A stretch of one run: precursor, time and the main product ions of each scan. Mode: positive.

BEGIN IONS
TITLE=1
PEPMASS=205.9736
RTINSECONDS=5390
96.043 2
116.970 2
164.111 3
202.101 2
205.974 100
END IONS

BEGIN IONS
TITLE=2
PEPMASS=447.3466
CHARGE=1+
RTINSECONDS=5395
85.057 22
99.026 16
141.047 79
148.941 6
289.066 100
307.175 35
429.426 3
430.862 5
END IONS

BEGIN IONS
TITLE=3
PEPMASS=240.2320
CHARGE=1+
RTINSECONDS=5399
97.004 3
100.124 15
138.082 6
140.980 5
152.137 4
155.124 6
168.156 6
179.103 10
180.002 63
181.011 100
181.888 69
182.893 8
196.912 9
198.109 14
199.072 7
205.137 5
222.130 47
223.114 12
231.748 3
END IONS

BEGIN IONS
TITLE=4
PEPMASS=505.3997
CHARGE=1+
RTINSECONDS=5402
109.098 5
202.941 4
210.188 4
232.223 4
239.144 4
270.307 4
283.179 5
291.682 11
297.266 6
309.226 4
323.274 7
379.397 7
403.462 6
411.332 4
417.681 10
419.763 18
420.455 11
423.068 14
429.315 4
431.458 4
437.290 3
443.507 4
445.369 59
446.323 9
447.352 35
461.423 7
462.355 12
463.338 15
468.300 4
469.570 9
483.962 5
486.854 4
487.495 100
488.437 42
489.302 8
497.149 57
END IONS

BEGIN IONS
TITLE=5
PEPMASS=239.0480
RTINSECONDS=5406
124.127 4
133.067 7
165.153 4
177.175 4
178.981 100
181.102 8
193.224 8
196.049 12
197.051 13
221.194 41
222.203 10
END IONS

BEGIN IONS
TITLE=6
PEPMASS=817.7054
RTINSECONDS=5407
184.006 100
185.129 20
545.490 4
686.710 8
732.978 4
757.846 8
758.746 5
759.827 4
799.814 44
800.696 7
END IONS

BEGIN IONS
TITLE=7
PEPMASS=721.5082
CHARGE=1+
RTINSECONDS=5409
184.032 90
311.251 12
353.291 20
368.255 11
436.494 10
449.539 18
494.532 11
501.365 16
508.332 15
510.410 15
515.531 19
538.695 11
577.771 12
578.448 11
580.372 23
593.400 26
595.228 10
597.690 68
598.675 10
606.516 12
619.882 18
632.516 18
636.400 14
647.707 21
657.819 12
660.557 28
661.488 81
662.423 13
663.604 53
675.428 10
685.790 31
686.708 17
703.037 31
703.756 100
704.776 51
713.630 17
END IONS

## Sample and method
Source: Homo sapiens
MS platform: LTQ Orbitrap Velos
Study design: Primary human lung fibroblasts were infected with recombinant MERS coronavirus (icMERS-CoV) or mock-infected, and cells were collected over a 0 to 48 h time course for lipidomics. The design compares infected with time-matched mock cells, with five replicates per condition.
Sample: material: primary lung fibroblasts; treatment: mock infection (no virus); time: 24 h; method: lipidomics LC-MS/MS, positive mode, HSS T3, LTQ Orbitrap Velos
Data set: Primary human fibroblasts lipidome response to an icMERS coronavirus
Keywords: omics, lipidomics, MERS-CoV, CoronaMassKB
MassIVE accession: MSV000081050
